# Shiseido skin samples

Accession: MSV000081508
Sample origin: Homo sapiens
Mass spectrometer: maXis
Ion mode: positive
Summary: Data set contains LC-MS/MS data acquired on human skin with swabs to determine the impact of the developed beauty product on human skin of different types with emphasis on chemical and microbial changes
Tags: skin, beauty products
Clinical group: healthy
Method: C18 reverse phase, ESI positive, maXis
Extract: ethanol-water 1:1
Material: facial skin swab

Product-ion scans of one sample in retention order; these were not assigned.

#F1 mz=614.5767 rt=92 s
1) 154.0755: 1.00
2) 547.5302: 0.63
3) 557.0453: 0.38
4) 548.0352: 0.26
5) 556.5297: 0.18
6) 448.9733: 0.17
7) 495.0096: 0.16
8) 548.5281: 0.15
9) 559.0415: 0.15
10) 359.9539: 0.14

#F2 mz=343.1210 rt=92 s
1) 307.1411: 1.00
2) 227.0354: 0.76
3) 343.1259: 0.54
4) 308.1495: 0.38
5) 209.0726: 0.26
6) 209.0950: 0.21
7) 207.0483: 0.19
8) 245.0424: 0.18
9) 191.0591: 0.17
10) 112.9776: 0.16

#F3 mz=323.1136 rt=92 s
1) 323.1183: 1.00
2) 277.0951: 0.63
3) 205.0143: 0.29
4) 164.9821: 0.26
5) 305.9555: 0.25
6) 295.1118: 0.24
7) 189.0380: 0.24
8) 233.0644: 0.23
9) 128.9653: 0.23
10) 191.0617: 0.22

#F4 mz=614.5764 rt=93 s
1) 547.5264: 1.00
2) 307.1419: 0.68
3) 154.0745: 0.62
4) 556.5272: 0.34
5) 191.0539: 0.30
6) 209.0676: 0.23
7) 552.5211: 0.22
8) 115.0064: 0.17
9) 134.0609: 0.14
10) 207.0549: 0.13

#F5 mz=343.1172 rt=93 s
1) 227.0359: 1.00
2) 307.1441: 0.86
3) 343.1177: 0.31
4) 191.0595: 0.25
5) 209.0225: 0.22
6) 229.0393: 0.16
7) 209.0927: 0.12
8) 192.0608: 0.11
9) 151.0300: 0.11
10) 189.0427: 0.10

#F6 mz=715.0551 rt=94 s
1) 580.9608: 1.00
2) 581.9599: 0.52
3) 428.8501: 0.38
4) 410.8454: 0.33
5) 464.8724: 0.32
6) 484.9673: 0.28
7) 582.9523: 0.24
8) 388.9824: 0.23
9) 553.0217: 0.22
10) 472.8933: 0.22

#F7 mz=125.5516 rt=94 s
1) 108.9888: 1.00
2) 107.9717: 0.66
3) 115.0208: 0.66
4) 114.0437: 0.59
5) 99.0008: 0.57
6) 106.9916: 0.52
7) 113.9627: 0.49
8) 105.0724: 0.15
9) 101.9978: 0.12

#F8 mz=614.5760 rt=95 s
1) 154.0736: 1.00
2) 547.5267: 0.92
3) 307.1408: 0.33
4) 191.0632: 0.22
5) 131.0010: 0.19
6) 548.0329: 0.19
7) 373.9850: 0.16
8) 579.1485: 0.14
9) 558.5565: 0.13
10) 482.9738: 0.12

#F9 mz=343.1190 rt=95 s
1) 307.1456: 1.00
2) 227.0335: 0.88
3) 209.0696: 0.44
4) 191.0596: 0.25
5) 343.1188: 0.25
6) 209.0166: 0.22
7) 341.1574: 0.18
8) 326.1583: 0.16
9) 229.0304: 0.15
10) 173.0506: 0.14

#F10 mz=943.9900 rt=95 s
1) 943.9907: 1.00
2) 872.0337: 0.16
3) 827.9174: 0.14
4) 617.9995: 0.11
5) 652.8518: 0.11
6) 764.7128: 0.11
7) 490.8249: 0.10
8) 901.9987: 0.10
9) 902.9984: 0.06
10) 131.9785: 0.04

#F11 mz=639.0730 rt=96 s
1) 504.9706: 1.00
2) 370.8900: 0.58
3) 353.8751: 0.57
4) 626.2807: 0.54
5) 408.9784: 0.51
6) 352.8728: 0.43
7) 406.9785: 0.42
8) 448.9382: 0.41
9) 388.8915: 0.40
10) 295.9468: 0.39

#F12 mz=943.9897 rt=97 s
1) 943.9865: 1.00
2) 828.2184: 0.12
3) 862.7648: 0.11
4) 673.9545: 0.09
5) 650.8522: 0.09
6) 606.8766: 0.08
7) 713.9886: 0.07
8) 694.8405: 0.06
9) 582.7383: 0.05
10) 928.3961: 0.02
